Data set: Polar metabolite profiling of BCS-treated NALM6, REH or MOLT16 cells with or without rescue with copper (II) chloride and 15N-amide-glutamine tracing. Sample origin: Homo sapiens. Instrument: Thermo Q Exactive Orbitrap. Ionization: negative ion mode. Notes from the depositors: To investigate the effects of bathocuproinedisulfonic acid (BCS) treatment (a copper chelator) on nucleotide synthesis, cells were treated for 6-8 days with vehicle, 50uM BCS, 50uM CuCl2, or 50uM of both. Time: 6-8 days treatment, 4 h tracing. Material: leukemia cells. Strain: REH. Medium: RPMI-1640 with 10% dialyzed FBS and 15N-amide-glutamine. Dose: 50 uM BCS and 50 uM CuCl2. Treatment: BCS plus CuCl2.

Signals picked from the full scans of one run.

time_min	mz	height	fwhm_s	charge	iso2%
8.91	284.042	3.0e5	14	-	-
8.91	183.014	2.8e5	15	-	-
8.91	116.037	2.7e5	15	-	-
8.91	333.045	2.6e5	19	-	-
8.91	252.034	2.4e5	11	-	-
8.91	391.090	2.3e5	16	-	-
8.91	281.052	2.0e5	12	-	-
8.91	294.084	2.0e5	22	-	-
8.91	373.045	1.8e5	13	-	-
8.93	439.091	1.3e6	9	1	-
8.93	377.054	4.9e5	9	-	-
8.93	438.095	3.7e5	9	-	-
8.94	198.991	2.5e6	10	-	-
8.94	275.014	2.3e6	3	-	-
8.94	362.993	2.2e6	3	-	-
8.94	124.000	2.1e6	6	-	-
8.94	200.019	2.0e6	6	-	-
8.94	381.049	1.8e6	3	-	-
8.94	586.992	1.6e6	4	-	-
8.94	362.042	1.4e6	3	-	-
8.94	199.984	1.3e6	13	-	-
8.94	193.009	1.2e6	6	-	-
8.94	168.985	1.1e6	6	-	-
8.94	178.993	9.9e5	6	-	-
8.94	279.053	8.2e5	3	-	-
8.94	245.972	7.9e5	4	-	-
8.94	306.052	7.4e5	3	-	-
8.94	163.075	7.2e5	16	-	-
8.94	106.997	6.1e5	6	-	-
8.94	379.033	5.9e5	3	-	-
8.94	291.084	5.6e5	10	-	-
8.94	162.042	5.6e5	9	-	-
8.94	148.995	5.5e5	6	-	-
8.94	390.049	4.8e5	2	-	-
8.94	109.042	4.1e5	18	-	-
8.94	380.053	3.8e5	3	-	-
8.94	167.006	3.7e5	6	-	-
8.94	410.960	3.6e5	4	-	-
8.94	128.001	3.5e5	16	-	-
8.94	364.070	3.4e5	9	-	-
8.94	145.062	3.3e5	9	-	-
8.94	350.043	3.2e5	3	-	-
8.94	141.021	2.9e5	15	-	-
8.94	214.997	2.8e5	12	-	-
8.94	207.016	2.7e5	6	-	-
8.94	323.044	2.6e5	4	-	-
8.94	305.033	2.6e5	6	-	-
8.94	174.042	2.5e5	13	-	-
8.94	184.025	2.3e5	7	-	-
8.94	96.978	2.2e5	15	-	-
8.94	321.066	2.2e5	10	-	-
8.94	361.058	2.1e5	3	-	-
8.94	319.079	2.1e5	10	-	-
8.94	99.020	1.9e5	16	-	-
8.94	113.001	1.9e5	13	-	-
8.94	229.047	1.7e5	9	-	-
8.96	151.005	1.5e6	13	-	-
8.96	145.022	7.8e5	13	-	-
8.96	382.068	4.8e5	10	-	-
8.96	321.081	4.0e5	11	-	-
8.96	402.014	3.0e5	7	-	-
8.96	274.058	2.5e5	10	-	-
8.96	229.036	2.2e5	9	-	-
8.96	198.005	2.1e5	10	-	-
8.96	171.031	2.0e5	12	-	-
8.96	259.047	1.9e5	17	-	-
8.96	279.036	1.7e5	9	-	-
8.98	367.069	1.9e5	9	-	-
8.99	226.997	2.2e6	10	1	42
8.99	334.078	1.9e6	11	1	-
8.99	168.014	1.8e6	13	-	-
8.99	435.079	1.6e6	20	1	11
8.99	291.073	1.3e6	12	-	-
8.99	335.063	7.9e5	9	-	-
8.99	212.076	7.4e5	22	-	-
8.99	563.949	6.5e5	22	1	17
8.99	247.047	6.2e5	11	-	-
8.99	200.999	5.2e5	21	-	-
8.99	208.987	5.1e5	22	-	-
8.99	419.065	4.7e5	11	-	-
8.99	255.993	3.7e5	12	-	-
8.99	372.023	3.2e5	18	-	-
8.99	154.064	3.2e5	15	-	-
8.99	157.125	3.2e5	16	-	-
8.99	129.032	3.1e5	22	-	-
8.99	378.068	2.8e5	11	-	-
8.99	384.068	2.2e5	10	-	-
8.99	152.037	2.0e5	16	-	-
8.99	143.037	2.0e5	7	-	-
8.99	246.034	2.0e5	13	-	-
8.99	155.037	1.9e5	7	-	-
9.01	206.032	7.4e5	22	-	-
9.01	229.987	4.9e5	3	-	-
9.01	465.070	4.5e5	8	1	-
9.01	401.057	3.4e5	12	-	-
9.01	160.027	2.9e5	21	-	-
9.01	381.085	2.8e5	10	-	-
9.01	242.177	2.8e5	19	-	-
9.01	100.041	2.7e5	10	-	-
9.01	86.025	2.6e5	21	-	-
9.01	166.056	2.6e5	12	-	-
9.01	166.016	2.3e5	18	-	-
9.01	344.046	2.2e5	16	-	-
9.01	280.068	2.2e5	20	-	-
9.01	170.010	2.0e5	9	-	-
9.01	377.073	1.8e5	16	-	-
9.01	201.983	1.7e5	6	-	-
9.01	167.000	1.7e5	7	-	-
9.04	334.047	2.1e6	3	-	-
9.04	381.049	1.5e6	3	-	-
9.04	130.016	1.4e6	31	-	-
9.04	380.065	1.0e6	3	-	-
9.04	362.042	8.2e5	3	-	-
9.04	168.045	7.7e5	12	-	-
9.04	409.044	6.9e5	9	1	-
9.04	102.020	6.8e5	22	-	-
9.04	408.060	4.9e5	10	-	-
9.04	346.057	4.2e5	11	-	-
9.04	74.025	4.0e5	25	-	-
9.04	345.028	3.9e5	13	-	-
9.04	379.069	3.8e5	6	-	-
9.04	380.052	3.7e5	4	-	-
9.04	148.035	3.5e5	18	-	-
9.04	276.073	3.2e5	12	-	-
9.04	348.050	2.6e5	7	-	-
9.04	118.016	2.4e5	16	-	-
9.04	133.042	2.2e5	10	-	-
9.04	281.471	2.0e5	15	-	-
9.04	408.047	1.8e5	6	-	-
9.04	91.022	1.8e5	10	-	-
9.04	445.044	1.7e5	9	-	-
9.04	271.058	1.7e5	10	-	-
9.06	540.055	1.4e6	10	-	-
9.06	383.048	1.3e6	8	1	-
9.06	333.028	3.8e5	9	-	-
9.06	407.064	2.2e5	12	-	-
9.06	99.009	1.8e6	7	-	-
9.06	83.014	6.5e5	10	-	-
9.06	144.032	3.5e5	15	-	-
9.06	266.089	2.1e5	10	-	-
9.09	71.014	1.5e6	10	-	-
9.09	136.042	2.5e5	9	-	-
9.10	391.033	1.5e6	13	1	-
9.11	334.047	1.1e6	3	-	-
9.11	348.063	9.9e5	4	-	-
9.11	128.050	8.7e5	6	-	-
9.11	317.033	8.2e5	6	1	-
9.11	663.107	7.4e5	11	-	-
9.11	381.049	6.4e5	3	-	-
9.11	390.050	6.1e5	9	1	-
9.11	664.097	4.9e5	10	-	-
9.11	390.037	4.7e5	13	-	-
9.11	448.079	3.1e5	6	-	-
9.11	542.048	2.7e5	10	-	-
9.11	277.944	2.3e5	3	-	-
9.11	362.054	2.3e5	4	-	-
9.11	338.017	2.2e5	7	-	-
9.11	471.027	2.1e5	4	-	-
9.11	116.985	2.0e5	10	-	-
9.11	373.058	2.0e5	6	-	-
9.11	291.975	1.9e5	19	-	-
9.11	245.972	1.8e5	4	-	-
9.11	308.031	1.7e5	4	-	-
9.13	347.043	1.2e6	4	-	-
9.13	341.073	5.4e5	13	1	-
9.13	316.036	3.1e5	5	-	-
9.13	346.047	2.2e5	6	-	-
9.13	245.031	2.2e6	16	-	-
9.13	89.025	1.8e6	20	-	-
9.13	343.043	1.5e6	15	-	-
9.13	117.021	1.3e6	23	-	-
9.13	449.075	1.1e6	6	1	-
9.13	199.037	1.1e6	7	-	-
9.13	383.986	8.7e5	12	-	-
9.13	218.032	7.1e5	20	-	-
9.13	278.999	5.2e5	7	-	-
9.13	429.049	5.1e5	7	1	-
9.13	421.063	5.0e5	4	-	-
9.13	217.036	4.9e5	6	-	-
9.13	361.023	4.4e5	6	-	-
9.13	145.063	4.1e5	6	-	-
9.13	201.042	3.9e5	16	-	-
9.13	472.056	2.9e5	35	-	-
9.13	406.044	2.6e5	4	-	-
9.13	290.089	2.2e5	7	-	-
9.13	386.043	2.2e5	7	-	-
9.13	357.029	2.0e5	9	-	-
9.13	367.029	2.0e5	13	-	-
9.13	479.086	2.0e5	7	-	-
9.13	229.959	1.9e5	4	-	-
9.13	453.016	1.9e5	4	-	-
9.13	230.068	1.8e5	7	-	-
9.13	393.068	1.8e5	6	-	-
9.13	518.096	1.7e5	7	-	-
9.15	387.039	8.3e5	8	1	67
9.16	201.022	1.1e6	9	-	-
9.16	203.021	8.4e5	20	-	-
9.16	283.265	4.8e5	4	-	-
9.16	363.057	4.0e5	7	-	-
9.16	461.075	3.9e5	7	-	-
